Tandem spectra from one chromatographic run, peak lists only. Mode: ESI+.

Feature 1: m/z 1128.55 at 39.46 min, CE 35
over 50%: [819.39	966.30]
15 to 50%: [820.49	967.44	1068.66]
up to 15%: [916.28	981.32	1067.61	1069.73	1108.64]

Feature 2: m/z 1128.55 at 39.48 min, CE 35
over 50%: [819.37	966.31]
15 to 50%: [820.35	967.33	1067.74	1068.64]
up to 15%: [981.28	1069.59	1107.80	1108.65]

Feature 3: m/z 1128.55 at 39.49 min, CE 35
over 50%: [819.33	966.34]
15 to 50%: [820.46	967.36	1067.65	1068.60]
up to 15%: [948.38	981.28	1069.62	1108.65]

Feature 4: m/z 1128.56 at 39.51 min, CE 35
over 50%: [819.41	966.34]
15 to 50%: [820.41	967.45	1067.93	1068.72]
up to 15%: [948.41	981.36	1069.64	1108.76]

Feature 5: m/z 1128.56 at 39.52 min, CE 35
over 50%: [966.35	1067.67]
15 to 50%: [819.35	820.48	967.36	1066.84	1068.60	1107.77]
up to 15%: [981.37	1108.71]

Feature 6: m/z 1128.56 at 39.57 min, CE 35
over 50%: [1067.65]
15 to 50%: [966.42	1068.63	1107.65]
up to 15%: [819.35	967.41	996.63	1066.78	1069.68	1108.65]

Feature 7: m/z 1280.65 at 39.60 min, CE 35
over 50%: [810.70	1102.75	1119.43	1169.74	1245.92	1248.51]
15 to 50%: [1201.04	1242.40	1243.21	1244.31]

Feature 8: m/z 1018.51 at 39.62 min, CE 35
over 50%: [821.57	822.67	855.22	998.52	1000.28]
15 to 50%: [810.59	980.08	981.02	999.45	1001.20]

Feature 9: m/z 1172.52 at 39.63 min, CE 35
over 50%: [609.22	1010.31	1011.29	1154.35]
15 to 50%: [610.26	863.35	864.55	1008.35	1134.24	1153.66]

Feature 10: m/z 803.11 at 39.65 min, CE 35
over 50%: [639.30	728.13	737.01	783.43]
15 to 50%: [570.42	605.30	680.10	784.48	785.35	788.46]

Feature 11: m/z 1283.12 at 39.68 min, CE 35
over 50%: [609.60	810.88	837.32	1118.36	1119.27	1221.24	1244.14	1245.09	1246.63	1262.52]

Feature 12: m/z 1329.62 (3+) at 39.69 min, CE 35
over 50%: [609.12	810.64	1165.35	1293.65	1310.54	1532.78]
15 to 50%: [1291.83	1295.78	1301.63	1309.09]

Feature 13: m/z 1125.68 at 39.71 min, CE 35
over 50%: [1065.65	1066.61]
15 to 50%: [1067.61	1105.66	1106.64]
up to 15%: [994.61	995.59	1068.70	1107.76]

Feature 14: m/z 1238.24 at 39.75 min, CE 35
over 50%: [1154.30	1155.36	1186.22	1187.27]
15 to 50%: [811.14	1073.42	1156.42	1175.43	1217.23	1218.36]

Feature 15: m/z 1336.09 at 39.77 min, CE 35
over 50%: [609.31	810.50	1172.48	1297.89	1299.07]
15 to 50%: [1287.01	1288.51	1289.70	1302.83	1315.67]

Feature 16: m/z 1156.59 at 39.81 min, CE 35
over 50%: [847.44	994.37]
15 to 50%: [848.46	995.37]
up to 15%: [815.37	865.30	944.36	976.38	1009.36	1010.42]

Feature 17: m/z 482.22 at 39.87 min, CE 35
over 50%: [334.98]
15 to 50%: [316.89]
up to 15%: [230.96	336.12	447.12]

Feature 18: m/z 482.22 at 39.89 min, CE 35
over 50%: [334.98]
up to 15%: [230.92	316.24	316.96	336.05	446.96]

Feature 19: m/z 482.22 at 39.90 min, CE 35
over 50%: [334.93]
15 to 50%: [316.96]
up to 15%: [231.05	336.00	446.91]

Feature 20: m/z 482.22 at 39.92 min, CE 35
over 50%: [334.91]
15 to 50%: [316.97]
up to 15%: [230.94	335.94	446.96]

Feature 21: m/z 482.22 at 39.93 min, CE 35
over 50%: [334.93]
up to 15%: [230.95	316.36	316.99	335.94	446.91]

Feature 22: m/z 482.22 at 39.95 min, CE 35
over 50%: [334.97]
15 to 50%: [316.82]
up to 15%: [212.99	230.94	335.95	446.87]

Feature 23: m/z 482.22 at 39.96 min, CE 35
over 50%: [334.95]
15 to 50%: [316.99]
up to 15%: [230.99	446.88]

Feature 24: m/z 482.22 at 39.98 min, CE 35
over 50%: [334.95]
15 to 50%: [316.95]
up to 15%: [231.00	336.10	446.95]

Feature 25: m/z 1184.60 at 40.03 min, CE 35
over 50%: [875.39	1022.35]
15 to 50%: [876.43	1023.37]
up to 15%: [893.33	947.43	1004.27	1037.29	1038.39	1055.44]

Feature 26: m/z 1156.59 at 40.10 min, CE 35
over 50%: [847.48	994.33]
15 to 50%: [848.53	995.39]
up to 15%: [815.41	919.48	944.33	976.38	1009.30	1010.35]

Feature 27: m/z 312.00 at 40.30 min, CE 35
over 50%: [246.07	269.96	282.00	284.02]
15 to 50%: [203.98	244.03	247.05	248.04	267.91	283.04]

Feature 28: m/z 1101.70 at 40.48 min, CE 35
over 50%: [665.29]
15 to 50%: [647.26	666.33	1043.37	1083.59]
up to 15%: [485.30	607.35	892.28	1044.35	1084.75]

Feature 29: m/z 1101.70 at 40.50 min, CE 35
over 50%: [665.28]
15 to 50%: [647.22	666.28	1043.41	1083.52]
up to 15%: [485.23	486.28	648.27	892.38	1084.66]

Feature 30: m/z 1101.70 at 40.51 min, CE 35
over 50%: [665.29]
15 to 50%: [647.32	666.39	1043.42	1083.56]
up to 15%: [485.24	486.32	607.43	892.41	1084.54]

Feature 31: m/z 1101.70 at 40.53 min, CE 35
over 50%: [665.30]
15 to 50%: [647.23	666.31	892.34	1043.46	1044.45	1083.78	1084.70]
up to 15%: [485.31	648.31]

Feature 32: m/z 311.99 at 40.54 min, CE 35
over 50%: [246.03	269.87	283.94]
15 to 50%: [204.10	244.10	247.07	248.11	268.88	281.94	283.01]

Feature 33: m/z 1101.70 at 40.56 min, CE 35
over 50%: [665.31]
15 to 50%: [647.28	666.31	1043.42	1083.44]
up to 15%: [485.30	486.37	607.23	892.25	1084.55]

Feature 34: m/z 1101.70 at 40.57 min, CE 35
over 50%: [665.27]
15 to 50%: [647.24	666.27	892.26	1043.37	1083.60]
up to 15%: [485.31	486.34	607.23	1084.65]

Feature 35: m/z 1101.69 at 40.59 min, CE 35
over 50%: [665.27]
15 to 50%: [647.22	666.37	1043.46	1083.53]
up to 15%: [485.27	486.19	648.31	892.23	1084.66]

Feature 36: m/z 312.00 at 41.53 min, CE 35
over 50%: [246.06	269.95	282.04	283.99]
15 to 50%: [203.99	244.05	247.05	247.98	267.94	283.05]

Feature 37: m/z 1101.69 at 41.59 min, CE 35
over 50%: [665.29]
15 to 50%: [647.23	666.30	1043.36	1083.44]
up to 15%: [485.28	486.20	607.41	892.29	1084.48]

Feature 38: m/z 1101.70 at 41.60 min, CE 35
over 50%: [665.28]
15 to 50%: [647.25	666.29	892.33	1043.36	1083.54]
up to 15%: [485.27	486.25	607.19	1084.64]

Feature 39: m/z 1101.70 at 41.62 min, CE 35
over 50%: [665.25]
15 to 50%: [647.29	666.26	1043.42	1083.54]
up to 15%: [485.29	486.18	607.31	892.28	1084.59]

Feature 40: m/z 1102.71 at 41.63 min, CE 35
over 50%: [665.24]
15 to 50%: [647.29	666.29	1043.39	1044.36	1083.49	1084.61]
up to 15%: [485.24	607.27	892.38]

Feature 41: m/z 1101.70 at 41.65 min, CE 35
over 50%: [665.24]
15 to 50%: [647.31	666.25	1043.42	1083.53]
up to 15%: [485.24	486.25	648.35	892.42	1084.66]

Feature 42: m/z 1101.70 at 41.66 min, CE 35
over 50%: [665.24]
15 to 50%: [647.29	666.31	1043.42	1083.48]
up to 15%: [485.16	486.25	892.36	1044.54	1084.71]

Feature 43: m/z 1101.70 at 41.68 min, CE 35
over 50%: [665.31]
15 to 50%: [647.25	666.29	892.41	1043.36	1044.40	1083.54	1084.53]
up to 15%: [485.25	486.24]

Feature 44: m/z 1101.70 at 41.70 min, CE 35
over 50%: [665.28]
15 to 50%: [647.29	666.32	1043.34	1083.52]
up to 15%: [485.33	486.27	607.31	892.41	1084.67]

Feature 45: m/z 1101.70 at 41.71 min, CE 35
over 50%: [665.29]
15 to 50%: [647.27	666.25	1043.46	1083.65]
up to 15%: [485.24	486.24	607.31	892.32	1084.70]

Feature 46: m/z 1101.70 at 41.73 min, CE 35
over 50%: [665.25]
15 to 50%: [647.30	666.26	1043.43	1083.54]
up to 15%: [485.35	486.24	607.23	892.36	1084.64]

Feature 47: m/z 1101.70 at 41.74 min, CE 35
over 50%: [665.29]
15 to 50%: [647.19	666.38	892.33	1043.41	1083.60]
up to 15%: [485.22	486.21	1044.43	1084.68]

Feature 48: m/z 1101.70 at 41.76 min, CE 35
over 50%: [665.26]
15 to 50%: [485.23	647.31	666.36	1043.36	1083.61]
up to 15%: [648.36	892.46	1044.51	1084.69]

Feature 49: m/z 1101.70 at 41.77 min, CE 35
over 50%: [665.29]
15 to 50%: [485.28	647.29	666.32	1043.45	1083.56]
up to 15%: [486.35	607.25	892.30	1084.55]

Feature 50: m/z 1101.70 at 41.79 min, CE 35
over 50%: [665.19]
15 to 50%: [647.24	666.29	1043.41	1083.58]
up to 15%: [485.28	607.14	892.31	1044.43	1084.58]

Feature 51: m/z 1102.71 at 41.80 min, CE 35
over 50%: [665.21]
15 to 50%: [647.24	666.26	1043.44	1044.50	1083.42	1084.58]
up to 15%: [485.27	486.14	892.39]

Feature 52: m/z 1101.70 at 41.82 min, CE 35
over 50%: [665.28]
15 to 50%: [647.24	666.36	1043.34	1044.33	1083.60	1084.55]
up to 15%: [485.22	486.18	892.35]

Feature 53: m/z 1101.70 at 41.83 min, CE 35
over 50%: [665.29]
15 to 50%: [647.28	666.30	1043.34	1083.60]
up to 15%: [485.22	486.32	648.27	892.39	1084.57]

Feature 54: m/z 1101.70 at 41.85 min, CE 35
over 50%: [665.29]
15 to 50%: [485.29	647.24	666.27	1043.48	1083.68]
up to 15%: [486.25	892.35	1044.54	1084.57]

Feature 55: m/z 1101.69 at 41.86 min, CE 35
over 50%: [665.28]
15 to 50%: [647.24	666.25	1043.40	1083.52]
up to 15%: [485.25	607.27	648.26	892.32	1084.63]

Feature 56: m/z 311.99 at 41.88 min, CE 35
over 50%: [246.05	269.94	282.00	283.99]
15 to 50%: [203.93	244.00	247.11	248.05	269.00	283.06]

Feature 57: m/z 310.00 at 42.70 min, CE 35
over 50%: [244.09	265.90	279.99]
15 to 50%: [202.02	245.10]
up to 15%: [175.14	208.06	209.11	266.99	281.11]

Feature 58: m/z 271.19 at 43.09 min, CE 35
over 50%: [212.06	241.99	253.19	271.20]
15 to 50%: [161.41	173.12	196.95	204.19	231.15	239.09]

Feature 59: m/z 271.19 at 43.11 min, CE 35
over 50%: [212.12	242.03	271.25]
15 to 50%: [95.12	203.83	229.39	230.21	253.33]
up to 15%: [176.20	225.20]

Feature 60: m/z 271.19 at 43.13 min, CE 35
over 50%: [241.89	271.31]
15 to 50%: [203.88	212.39	215.21	216.17	229.15	232.94	253.36	255.32]

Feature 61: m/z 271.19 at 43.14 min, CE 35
over 50%: [242.03	271.24]
15 to 50%: [205.03	212.20	229.09	243.02	243.99]
up to 15%: [197.19	215.19	254.30]

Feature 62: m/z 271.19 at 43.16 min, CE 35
over 50%: [204.06	271.29]
15 to 50%: [195.21	212.17	229.18	241.63	246.81]
up to 15%: [206.16	216.25	230.32]

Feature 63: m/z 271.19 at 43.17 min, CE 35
over 50%: [204.10	212.22	271.36]
15 to 50%: [137.22	213.30	244.14]
up to 15%: [206.24	229.31	230.11	230.74]

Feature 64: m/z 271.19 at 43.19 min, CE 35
over 50%: [271.23]
15 to 50%: [166.34	211.60	229.21	243.10]
up to 15%: [133.26	176.11	187.32	230.70	242.02]

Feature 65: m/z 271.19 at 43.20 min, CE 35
over 50%: [271.31]
15 to 50%: [88.35	240.14	241.90]
up to 15%: [168.10	197.27	206.17	212.99	248.41	254.60]

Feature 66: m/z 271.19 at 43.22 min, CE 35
over 50%: [204.05	206.13	215.09	229.09	231.40	247.05	251.28	271.08]
15 to 50%: [154.98	242.49]

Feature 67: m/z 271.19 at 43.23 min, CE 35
over 50%: [242.19	271.26]
15 to 50%: [171.21	204.02	227.23	229.18]
up to 15%: [179.22	183.11	205.88	253.30]

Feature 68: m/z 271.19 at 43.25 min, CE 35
over 50%: [271.38]
15 to 50%: [204.12	215.26	226.81	228.22]
up to 15%: [163.26	168.07	205.23	242.21	254.07]

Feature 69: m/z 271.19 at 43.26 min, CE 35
over 50%: [271.25]
15 to 50%: [242.02]
up to 15%: [97.24	151.34	194.29	215.38	227.17	229.16	230.19	254.17]

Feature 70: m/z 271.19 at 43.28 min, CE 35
over 50%: [242.13	271.31]
15 to 50%: [203.97	239.08	244.14	253.21]
up to 15%: [138.22	208.87	229.20	238.11]

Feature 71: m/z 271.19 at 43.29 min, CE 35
over 50%: [241.94	253.32	271.28]
15 to 50%: [134.09	204.75	206.12	225.40	229.96	235.29]
up to 15%: [252.26]

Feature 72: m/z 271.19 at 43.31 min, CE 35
over 50%: [204.05	271.20]
15 to 50%: [93.10	215.21	230.05]
up to 15%: [161.09	166.34	206.26	227.03	242.13]

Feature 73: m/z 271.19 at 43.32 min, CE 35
over 50%: [204.16	271.25]
15 to 50%: [165.38	230.03	241.88	252.29]
up to 15%: [168.03	206.09	208.34	213.08]

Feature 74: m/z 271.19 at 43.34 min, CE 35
over 50%: [169.92	229.96	241.96	271.33]
15 to 50%: [165.31	171.41	224.08	246.36	252.01	253.87]

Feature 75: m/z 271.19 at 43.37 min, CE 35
over 50%: [242.03]
15 to 50%: [204.10	271.38]
up to 15%: [199.17	217.67	229.67	230.49	244.02	253.49	255.99]

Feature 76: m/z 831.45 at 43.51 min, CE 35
over 50%: [533.26	539.20]
15 to 50%: [540.21]
up to 15%: [534.32	605.23	669.43	761.37]

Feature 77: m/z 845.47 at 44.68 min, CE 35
over 50%: [505.22]
15 to 50%: [506.19	581.26]
up to 15%: [497.16	582.38	761.42	762.36]

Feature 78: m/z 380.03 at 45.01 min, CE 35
over 50%: [309.96	311.91]
15 to 50%: [310.97]
up to 15%: [312.94]

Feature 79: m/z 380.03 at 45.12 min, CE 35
over 50%: [310.02	311.11	311.97]
up to 15%: [313.03]

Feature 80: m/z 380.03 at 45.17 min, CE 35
over 50%: [310.01	311.99]
15 to 50%: [311.11]
up to 15%: [313.09]

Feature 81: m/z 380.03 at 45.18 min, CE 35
over 50%: [310.02	311.09	311.99]
up to 15%: [313.06]

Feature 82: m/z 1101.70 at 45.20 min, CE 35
over 50%: [665.26]
15 to 50%: [647.40	666.24	1043.46	1044.53	1083.51]
up to 15%: [485.31	486.29	892.39	1084.56]

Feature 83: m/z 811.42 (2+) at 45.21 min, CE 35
over 50%: [736.26	737.02]
15 to 50%: [665.93	679.80	680.40	787.85	788.49	1164.49	1165.49]
up to 15%: [801.71]

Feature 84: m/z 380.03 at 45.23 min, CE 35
over 50%: [309.96	311.92]
15 to 50%: [310.95]
up to 15%: [312.91]

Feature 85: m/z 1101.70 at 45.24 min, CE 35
over 50%: [665.30]
15 to 50%: [647.28	666.34	1043.45	1083.43]
up to 15%: [485.29	486.30	892.31	1044.56	1084.62]

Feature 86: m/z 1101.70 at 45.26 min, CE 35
over 50%: [665.25]
15 to 50%: [647.24	666.24	1043.37	1083.53]
up to 15%: [485.21	486.23	607.24	892.41	1084.57]

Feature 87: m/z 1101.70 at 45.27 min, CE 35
over 50%: [665.27]
15 to 50%: [647.25	666.25	1043.41	1083.55]
up to 15%: [485.39	486.39	607.25	892.49	1084.65]

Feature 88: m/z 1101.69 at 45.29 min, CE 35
over 50%: [665.27]
15 to 50%: [647.28	666.34	1043.41	1044.37	1083.66	1084.56]
up to 15%: [485.25	607.29	892.37]

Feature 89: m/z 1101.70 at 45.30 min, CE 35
over 50%: [665.31]
15 to 50%: [647.27	666.30	1043.40	1044.40	1083.49	1084.55]
up to 15%: [485.32	486.23	892.35]

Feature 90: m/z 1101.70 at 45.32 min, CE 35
over 50%: [665.27]
15 to 50%: [647.25	666.36	892.40	1043.36	1083.53	1084.55]
up to 15%: [485.26	486.29	1044.46]

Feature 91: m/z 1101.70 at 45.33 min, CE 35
over 50%: [665.29]
15 to 50%: [647.17	666.28	1043.38	1083.55]
up to 15%: [485.19	486.11	892.33	1044.43	1084.69]

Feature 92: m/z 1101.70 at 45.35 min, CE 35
over 50%: [665.23]
15 to 50%: [647.29	666.21	1043.40	1083.56]
up to 15%: [485.31	486.26	607.22	892.38	1084.48]

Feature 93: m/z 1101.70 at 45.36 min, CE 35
over 50%: [665.27]
15 to 50%: [647.26	666.26	1043.35	1044.43	1083.47	1084.56]
up to 15%: [485.23	607.26	892.37]

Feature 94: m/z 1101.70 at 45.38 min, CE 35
over 50%: [665.27]
15 to 50%: [647.22	666.39	1043.41	1083.52]
up to 15%: [485.17	486.30	607.30	892.45	1084.60]

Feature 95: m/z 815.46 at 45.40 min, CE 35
over 50%: [505.21]
15 to 50%: [506.20	551.25]
up to 15%: [523.28	533.37	552.36]

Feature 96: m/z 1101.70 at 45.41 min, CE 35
over 50%: [665.29]
15 to 50%: [647.23	666.25	892.38	1043.49	1044.48	1083.61]
up to 15%: [485.29	486.24	1084.59]

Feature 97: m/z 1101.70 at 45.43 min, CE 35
over 50%: [665.26]
15 to 50%: [647.25	666.31	1043.39	1083.60]
up to 15%: [485.32	486.25	607.29	892.39	1084.56]

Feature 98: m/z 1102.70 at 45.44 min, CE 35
over 50%: [665.23]
15 to 50%: [647.27	666.28	1043.37	1044.38	1083.65]
up to 15%: [485.29	607.25	892.40	1084.51]

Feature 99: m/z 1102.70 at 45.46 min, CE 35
over 50%: [665.27]
15 to 50%: [647.33	666.25	1043.50	1044.42	1083.63]
up to 15%: [485.28	607.27	892.47	1084.60]

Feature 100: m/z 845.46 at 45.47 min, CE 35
over 50%: [533.25	553.28]
15 to 50%: [554.33]
up to 15%: [469.21	534.32	761.37]

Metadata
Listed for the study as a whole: Arabidopsis thaliana, blank sample
Mass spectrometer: LTQ-FT (Thermo Fisher Scientific)
This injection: tissue: leaf; ecotype: Col-0; organism: Arabidopsis thaliana; genotype: wild-type
Title: Arabidopsis thaliana leaf metabolite analysis
Repository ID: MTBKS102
